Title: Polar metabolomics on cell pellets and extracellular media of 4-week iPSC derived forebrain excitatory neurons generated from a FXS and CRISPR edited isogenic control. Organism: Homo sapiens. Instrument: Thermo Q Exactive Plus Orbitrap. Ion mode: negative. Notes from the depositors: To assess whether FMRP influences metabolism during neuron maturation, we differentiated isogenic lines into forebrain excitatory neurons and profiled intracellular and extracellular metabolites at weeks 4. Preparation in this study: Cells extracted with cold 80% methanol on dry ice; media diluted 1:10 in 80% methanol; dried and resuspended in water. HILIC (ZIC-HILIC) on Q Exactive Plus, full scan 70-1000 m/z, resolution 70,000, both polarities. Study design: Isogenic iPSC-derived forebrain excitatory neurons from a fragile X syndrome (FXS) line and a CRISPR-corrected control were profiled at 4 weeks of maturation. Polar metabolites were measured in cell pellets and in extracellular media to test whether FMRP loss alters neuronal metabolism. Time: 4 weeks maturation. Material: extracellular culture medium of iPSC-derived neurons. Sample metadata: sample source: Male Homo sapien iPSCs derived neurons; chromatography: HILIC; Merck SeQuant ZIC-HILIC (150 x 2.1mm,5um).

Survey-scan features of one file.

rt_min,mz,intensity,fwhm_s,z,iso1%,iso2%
7.54,272.116,9.3e4,4,-,-,-
7.54,290.116,9.0e4,4,-,-,-
7.54,312.122,8.9e4,6,-,-,-
7.54,235.083,8.9e4,6,-,-,-
7.54,224.057,8.7e4,4,-,-,-
7.56,164.835,1.8e5,10,-,-,-
7.59,345.080,1.4e5,11,-,-,-
7.59,257.819,1.2e5,4,-,-,-
7.59,255.822,1.0e5,6,-,-,-
7.61,136.039,1.0e5,23,-,-,-
7.61,90.970,9.6e4,10,-,-,-
7.61,74.992,9.1e4,9,-,-,-
7.64,135.030,3.0e5,7,-,-,-
7.64,172.035,1.3e5,11,-,-,-
7.64,100.984,1.1e5,20,-,-,-
7.64,158.030,9.3e4,11,-,-,-
7.66,158.043,2.9e5,16,-,-,-
7.66,154.946,1.6e5,14,-,-,-
7.66,233.104,9.2e4,4,-,-,-
7.67,281.073,2.2e5,13,-,-,-
7.68,178.006,2.5e5,11,-,-,-
7.69,300.130,5.2e5,11,1,12,2
7.69,317.050,1.2e5,9,-,-,-
7.71,170.996,1.7e5,27,-,-,-
7.71,265.148,1.6e5,14,1,8,-
7.71,369.994,1.3e5,9,-,-,-
7.71,422.114,1.3e5,11,-,-,-
7.71,103.998,9.7e4,10,-,-,-
7.71,308.116,9.7e4,9,-,-,-
7.71,132.867,9.4e4,7,-,-,-
7.71,238.128,9.2e4,14,-,-,-
7.71,416.107,8.5e4,9,-,-,-
7.73,275.065,2.9e5,10,1,4,-
7.73,306.101,2.6e5,9,-,-,-
7.73,519.178,2.0e5,8,1,30,12
7.73,203.028,2.0e5,10,-,-,-
7.73,541.174,2.0e5,7,1,14,-
7.73,329.139,1.6e5,10,1,21,-
7.73,293.016,1.1e5,9,1,30,20
7.73,305.104,1.0e5,7,-,-,-
7.74,378.137,3.0e5,10,1,32,-
7.74,294.013,1.0e5,10,-,-,-
7.76,400.132,7.8e5,9,1,14,2
7.76,195.050,7.4e5,10,-,-,-
7.76,245.095,5.9e5,7,-,-,-
7.76,193.065,4.4e5,10,-,-,-
7.76,165.077,4.3e5,29,-,-,-
7.76,135.030,4.2e5,6,-,-,-
7.76,300.002,2.6e5,9,-,-,-
7.76,122.063,2.1e5,10,-,-,-
7.76,460.168,2.1e5,10,1,14,-
7.76,79.029,1.8e5,19,-,-,-
7.76,115.050,1.8e5,112,-,-,-
7.76,222.024,1.8e5,10,-,-,-
7.76,244.099,1.7e5,7,-,-,-
7.76,149.082,1.4e5,13,-,-,-
7.76,131.043,1.3e5,7,-,-,-
7.76,127.014,1.3e5,14,-,-,-
7.76,139.984,1.3e5,11,-,-,-
7.76,163.050,1.2e5,6,-,-,-
7.76,195.067,1.1e5,6,-,-,-
7.76,123.038,1.1e5,6,-,-,-
7.76,188.082,1.0e5,16,-,-,-
7.76,293.029,1.0e5,7,-,-,-
7.76,123.067,1.0e5,7,-,-,-
7.76,83.012,9.3e4,13,-,-,-
7.76,412.088,9.3e4,6,-,-,-
7.76,535.155,8.8e4,9,1,16,-
7.76,216.052,8.8e4,6,-,-,-
7.76,246.099,1.8e5,20,-,-,-
7.78,119.047,2.8e5,11,-,-,-
7.78,291.092,2.4e5,10,1,29,-
7.78,220.084,1.9e5,6,-,-,-
7.78,394.115,1.6e5,7,-,-,-
7.78,214.109,1.6e5,6,-,-,-
7.78,273.111,1.5e5,4,-,-,-
7.78,187.081,1.4e5,19,-,-,-
7.78,169.097,1.4e5,31,-,-,-
7.78,239.140,1.3e5,36,-,-,-
7.78,260.115,1.2e5,4,-,-,-
7.78,279.100,1.2e5,4,-,-,-
7.78,199.098,1.1e5,19,-,-,-
7.78,262.095,1.1e5,4,-,-,-
7.78,260.079,1.0e5,7,-,-,-
7.78,265.121,1.0e5,4,-,-,-
7.78,272.116,1.0e5,4,-,-,-
7.78,181.051,9.9e4,7,-,-,-
7.78,263.105,9.2e4,13,-,-,-
7.78,318.013,9.1e4,9,-,-,-
7.80,115.075,6.0e5,169,-,-,-
7.80,118.046,5.1e5,10,-,-,-
7.80,271.091,1.8e5,7,-,-,-
7.80,215.009,1.2e5,27,-,-,-
7.81,329.040,1.7e5,9,-,-,-
7.83,239.040,2.3e5,20,-,-,-
7.83,328.028,2.2e5,17,-,-,-
7.83,436.143,1.7e5,6,1,13,-
7.83,118.008,1.5e5,11,-,-,-
7.83,146.024,1.2e5,40,-,-,-
7.83,185.154,1.1e5,31,-,-,-
7.83,310.115,1.1e5,13,-,-,-
7.83,312.071,1.1e5,11,-,-,-
7.83,212.020,8.9e4,7,-,-,-
7.83,311.077,8.5e4,7,-,-,-
7.85,317.084,1.2e5,10,-,-,-
7.85,307.103,1.2e5,13,-,-,-
7.85,472.155,1.1e5,6,-,-,-
7.85,213.186,8.5e4,13,-,-,-
7.87,155.058,6.5e5,20,-,-,-
7.87,160.081,4.2e5,17,-,-,-
7.87,221.154,1.2e5,17,-,-,-
7.87,165.018,1.0e5,9,-,-,-
7.88,318.096,2.0e5,10,-,-,-
7.88,411.165,1.4e5,10,-,-,-
7.90,309.132,4.2e5,11,-,-,-
7.90,332.118,3.8e5,13,-,-,-
7.90,100.003,1.9e5,47,-,-,-
7.90,106.043,1.1e5,13,-,-,-
7.90,156.041,9.9e4,6,-,-,-
7.90,365.150,8.9e4,15,-,-,-
7.92,97.039,7.8e5,83,-,-,-
7.92,164.046,7.7e5,33,-,-,-
7.92,210.078,7.6e5,33,-,-,-
7.92,108.055,7.6e5,31,-,-,-
7.92,110.071,7.6e5,23,-,-,-
7.92,213.089,7.1e5,31,-,-,-
7.92,158.046,7.0e5,30,-,-,-
7.92,225.089,6.9e5,9,1,12,20
7.92,150.030,6.9e5,30,-,-,-
7.92,123.019,6.7e5,49,-,-,-
7.92,196.062,6.7e5,28,-,-,-
7.92,135.055,6.7e5,66,-,-,-
7.92,185.083,6.7e5,49,-,-,-
7.92,80.964,6.6e5,374,-,-,-
7.92,166.061,6.6e5,33,-,-,-
7.92,96.055,6.3e5,56,-,-,-
7.92,183.067,6.3e5,33,-,-,-
7.92,134.071,6.3e5,56,-,-,-
7.92,174.066,6.1e5,31,-,-,-
7.92,178.061,5.8e5,13,-,-,-
7.92,120.019,5.8e5,31,-,-,-
7.92,203.093,5.7e5,28,-,-,-
7.92,191.093,5.5e5,13,-,-,-
7.92,139.050,5.5e5,57,-,-,-
7.92,161.082,5.4e5,34,-,-,-
7.92,89.013,5.2e5,33,-,-,-
7.92,135.030,5.2e5,31,-,-,-
7.92,110.024,5.1e5,73,-,-,-
7.92,200.057,5.0e5,19,-,-,-
7.92,119.060,4.9e5,49,-,-,-
7.92,151.050,4.8e5,57,-,-,-
7.92,243.100,4.7e5,4,-,-,-
7.92,94.029,4.6e5,89,-,-,-
7.92,199.073,4.6e5,9,-,-,-
7.92,159.030,4.6e5,31,-,-,-
7.92,226.073,4.6e5,3,-,-,-
7.92,164.082,4.6e5,49,-,-,-
7.92,205.073,4.3e5,31,-,-,-
7.92,158.035,4.2e5,11,-,-,-
7.92,176.082,4.0e5,30,-,-,-
7.92,185.046,4.0e5,11,-,-,-
7.92,142.040,4.0e5,31,-,-,-
7.92,239.105,3.9e5,4,-,-,-
7.92,232.084,3.9e5,5,-,-,-
7.92,190.062,3.9e5,11,-,-,-
7.92,171.006,3.8e5,11,-,-,-
7.92,203.057,3.8e5,30,-,-,-
7.92,162.030,3.6e5,30,-,-,-
7.92,241.084,3.6e5,4,-,-,-
7.92,255.100,3.6e5,10,-,-,-
7.92,182.047,3.6e5,11,-,-,-
7.92,177.041,3.5e5,19,-,-,-
7.92,229.084,3.5e5,4,-,-,-
7.92,172.051,3.5e5,30,-,-,-
7.92,176.057,3.5e5,20,-,-,-
7.92,366.049,3.4e5,10,-,-,-
7.92,170.046,3.3e5,10,-,-,-
7.92,115.029,3.3e5,31,-,-,-
7.92,213.078,3.3e5,11,-,-,-
7.92,137.046,3.3e5,9,-,-,-
7.92,253.084,3.1e5,3,-,-,-
7.92,251.105,3.0e5,4,-,-,-
7.92,180.077,3.0e5,26,-,-,-
7.92,269.116,3.0e5,3,-,-,-
7.92,223.074,3.0e5,9,-,-,-
7.92,98.035,2.9e5,43,-,-,-
7.92,217.073,2.9e5,20,-,-,-
7.92,242.105,2.8e5,28,-,-,-
7.92,146.046,2.8e5,6,-,-,-
7.92,141.066,2.8e5,31,-,-,-
7.92,240.089,2.8e5,11,-,-,-
7.92,230.068,2.6e5,4,-,-,-
7.92,149.035,2.6e5,31,-,-,-
7.92,252.100,2.6e5,4,-,-,-
7.92,207.088,2.6e5,31,-,-,-
7.92,201.089,2.5e5,20,-,-,-
7.92,117.045,2.5e5,38,-,-,-
7.92,267.100,2.4e5,4,-,-,-
7.92,224.094,2.4e5,9,-,-,-
7.92,153.029,2.4e5,28,-,-,-
7.92,108.032,2.4e5,24,-,-,-
7.92,227.105,2.4e5,11,-,-,-
7.92,282.111,2.4e5,4,-,-,-
7.92,174.041,2.3e5,6,-,-,-
7.92,220.084,2.2e5,5,-,-,-
7.92,126.030,2.2e5,21,-,-,-
7.92,212.057,2.2e5,31,-,-,-
7.92,125.071,2.1e5,14,-,-,-
7.92,222.078,2.1e5,4,-,-,-
7.92,119.035,2.0e5,9,-,-,-
7.92,256.096,2.0e5,10,-,-,-
7.92,84.019,2.0e5,9,-,-,-
7.92,266.116,2.0e5,8,-,-,-
7.92,187.098,2.0e5,33,-,-,-
7.92,264.101,2.0e5,5,-,-,-
7.92,206.068,1.9e5,11,-,-,-
7.92,137.071,1.9e5,73,-,-,-
7.92,182.056,1.8e5,21,-,-,-
7.92,139.014,1.8e5,19,-,-,-
7.92,242.068,1.8e5,3,-,-,-
7.92,254.105,1.8e5,3,-,-,-
7.92,178.073,1.8e5,9,-,-,-
7.92,234.100,1.7e5,8,-,-,-
7.92,141.020,1.7e5,6,-,-,-
7.92,180.041,1.7e5,30,-,-,-
7.92,215.057,1.7e5,11,-,-,-
7.92,215.068,1.6e5,11,-,-,-
7.92,231.089,1.6e5,10,-,-,-
7.92,249.089,1.6e5,8,-,-,-
7.92,197.057,1.6e5,9,-,-,-
7.92,239.069,1.6e5,5,-,-,-
7.92,271.096,1.6e5,11,-,-,-
7.92,217.084,1.6e5,16,-,-,-
7.92,84.027,1.6e5,40,-,-,-
7.92,126.019,1.5e5,46,-,-,-
7.92,257.079,1.5e5,9,-,-,-
7.92,285.111,1.5e5,7,-,-,-
7.92,124.014,1.5e5,9,-,-,-
7.92,167.057,1.5e5,10,-,-,-
7.92,207.052,1.5e5,16,-,-,-
7.92,270.111,1.5e5,10,-,-,-
7.92,229.073,1.5e5,4,-,-,-
7.92,281.116,1.4e5,11,-,-,-
7.92,192.088,1.4e5,11,-,-,-
7.92,73.016,1.4e5,24,-,-,-
7.92,112.003,1.4e5,7,-,-,-
7.92,253.121,1.4e5,4,-,-,-
7.92,245.079,1.4e5,4,-,-,-
7.92,238.073,1.4e5,4,-,-,-
7.92,240.100,1.4e5,5,-,-,-
7.92,165.066,1.4e5,11,-,-,-
7.92,226.084,1.4e5,4,-,-,-
7.92,241.121,1.4e5,4,-,-,-
7.92,195.067,1.4e5,10,-,-,-
7.92,221.068,1.4e5,6,-,-,-
7.92,170.056,1.3e5,17,-,-,-
7.92,284.127,1.3e5,4,-,-,-
7.92,174.030,1.3e5,6,-,-,-
7.92,188.046,1.3e5,13,-,-,-
7.92,269.080,1.3e5,4,-,-,-
7.92,168.077,1.3e5,10,-,-,-
7.92,268.096,1.3e5,34,-,-,-
7.92,233.068,1.3e5,4,-,-,-
7.92,208.062,1.3e5,7,-,-,-
7.92,244.120,1.3e5,10,-,-,-
7.92,204.077,1.2e5,9,-,-,-
7.92,270.100,1.2e5,4,-,-,-
7.92,238.085,1.2e5,14,-,-,-
7.92,199.098,1.2e5,10,-,-,-
7.92,215.105,1.1e5,10,-,-,-
7.92,298.106,1.1e5,4,-,-,-
7.92,262.095,1.1e5,4,-,-,-
7.92,283.095,1.1e5,4,-,-,-
7.92,297.111,1.1e5,4,-,-,-
7.92,235.074,1.1e5,16,-,-,-
7.92,167.045,1.1e5,6,-,-,-
7.92,236.094,1.1e5,4,-,-,-
7.92,242.080,1.0e5,4,-,-,-
7.92,276.101,1.0e5,9,-,-,-
7.92,140.034,1.0e5,9,-,-,-
7.92,139.061,9.8e4,9,-,-,-
7.92,335.138,9.6e4,4,1,18,31
7.92,143.045,9.6e4,10,-,-,-
7.92,283.132,9.5e4,4,-,-,-
7.92,140.071,9.4e4,7,-,-,-
7.92,238.109,9.4e4,9,-,-,-
7.92,225.078,9.2e4,4,-,-,-
7.92,223.083,8.9e4,4,-,-,-
7.92,274.095,8.8e4,4,-,-,-
7.92,246.063,8.7e4,4,-,-,-
7.92,228.052,8.7e4,9,-,-,-
7.92,103.029,8.5e4,9,-,-,-
7.92,301.106,8.5e4,4,-,-,-
7.92,224.058,8.4e4,4,-,-,-
7.93,508.166,1.0e5,10,1,15,-
7.95,216.036,1.9e5,11,-,-,-
7.95,227.992,1.6e5,39,-,-,-
7.95,347.088,1.1e5,11,-,-,-
7.95,520.122,1.0e5,13,1,54,42
7.97,154.055,3.7e5,16,-,-,-
7.97,334.126,2.6e5,15,1,21,-
7.97,353.096,1.9e5,9,1,8,-
7.97,245.116,1.2e5,3,-,-,-
7.97,228.990,1.1e5,16,-,-,-
7.99,244.084,2.2e5,9,-,-,-
7.99,197.083,2.0e5,9,-,-,-
7.99,189.089,1.2e5,6,-,-,-
7.99,262.095,1.0e5,4,-,-,-
7.99,261.111,9.2e4,4,-,-,-
7.99,236.078,9.0e4,10,-,-,-
7.99,361.008,8.8e4,7,-,-,-
8.00,367.047,4.0e5,15,1,16,-
8.00,367.105,9.2e4,10,-,-,-
8.02,307.115,1.2e5,13,-,-,-
8.02,154.946,1.1e5,11,-,-,-
8.04,133.065,1.4e5,64,-,-,-
8.04,154.072,8.8e4,9,-,-,-
8.04,299.126,8.6e4,4,-,-,-
8.04,344.095,1.1e5,7,-,-,-
8.06,325.126,2.6e5,10,1,16,-
8.06,370.087,2.2e5,10,1,9,-
8.06,71.012,1.5e5,49,-,-,-
8.06,213.186,9.5e4,9,-,-,-
8.09,95.060,2.0e5,89,-,-,-
8.09,193.044,1.4e5,10,-,-,-
8.09,468.170,9.3e4,14,-,-,-
8.11,133.040,7.7e5,31,-,-,-
8.11,111.019,7.1e5,33,-,-,-
8.11,175.024,6.5e5,13,-,-,-
8.11,76.003,4.9e5,9,-,-,-
8.11,117.019,4.9e5,6,-,-,-
8.11,135.067,4.2e5,31,-,-,-
8.11,158.071,3.8e5,49,-,-,-
8.11,162.078,3.6e5,31,-,-,-
8.11,76.987,3.0e5,19,-,-,-
8.11,115.014,2.9e5,31,-,-,-
8.11,72.992,2.7e5,16,-,-,-
8.11,176.046,2.6e5,14,-,-,-
8.11,170.046,2.4e5,17,-,-,-
8.11,187.073,2.3e5,33,-,-,-
8.11,165.018,2.2e5,13,-,-,-
8.11,79.029,2.2e5,31,-,-,-
8.11,323.117,2.1e5,12,-,-,-
8.11,94.040,2.1e5,40,-,-,-
8.11,227.069,2.1e5,4,-,-,-
8.11,192.077,2.1e5,23,-,-,-
8.11,141.030,2.0e5,38,-,-,-
8.11,164.057,1.9e5,17,-,-,-
8.11,84.019,1.9e5,10,-,-,-
8.11,490.165,1.8e5,13,1,16,-
8.11,178.073,1.7e5,13,-,-,-
8.11,158.054,1.7e5,19,-,-,-
8.11,197.057,1.7e5,7,-,-,-
8.11,73.016,1.7e5,21,-,-,-
8.11,231.100,1.7e5,6,-,-,-
8.11,197.083,1.6e5,34,-,-,-
8.11,188.082,1.6e5,34,-,-,-
8.11,149.071,1.5e5,29,-,-,-
8.11,194.056,1.5e5,26,-,-,-
8.11,109.003,1.5e5,10,-,-,-
8.11,187.081,1.4e5,16,-,-,-
8.11,215.068,1.4e5,13,-,-,-
8.11,84.044,1.4e5,19,-,-,-
8.11,129.029,1.4e5,9,-,-,-
8.11,181.051,1.3e5,52,-,-,-
8.11,126.055,1.3e5,23,-,-,-
8.11,152.082,1.3e5,21,-,-,-
8.11,107.060,1.3e5,16,-,-,-
8.11,168.077,1.3e5,10,-,-,-
8.11,170.071,1.3e5,34,-,-,-
8.11,119.035,1.3e5,11,-,-,-
8.11,356.051,1.3e5,15,-,-,-
8.11,256.084,1.2e5,9,-,-,-
8.11,175.098,1.2e5,10,-,-,-
8.11,139.061,1.2e5,6,-,-,-
8.11,151.070,1.2e5,39,-,-,-
8.11,143.045,1.1e5,9,-,-,-
8.11,214.109,1.1e5,16,-,-,-
8.11,254.116,9.5e4,4,-,-,-
8.11,252.089,9.3e4,4,-,-,-
8.11,127.014,9.2e4,14,-,-,-
8.11,148.014,8.7e4,6,-,-,-
8.11,192.066,8.6e4,10,-,-,-
8.11,129.018,8.5e4,7,-,-,-
8.14,297.009,3.7e5,10,-,-,-
8.14,319.027,3.1e5,20,-,-,-
8.14,163.024,2.3e5,11,-,-,-
8.14,154.055,2.0e5,16,-,-,-
8.14,157.013,1.7e5,11,-,-,-
8.14,300.132,1.7e5,11,-,-,-
8.14,381.085,1.6e5,10,1,12,-
8.14,374.987,1.5e5,10,1,11,-
8.14,230.039,1.2e5,13,-,-,-
8.16,124.006,6.7e5,10,-,-,-
8.16,361.087,3.6e5,11,-,-,-
8.16,103.002,3.1e5,14,-,-,-
8.16,101.071,2.5e5,14,-,-,-
8.16,459.170,2.3e5,10,-,-,-
8.16,291.131,2.0e5,11,-,-,-
8.16,649.217,1.2e5,11,1,25,-
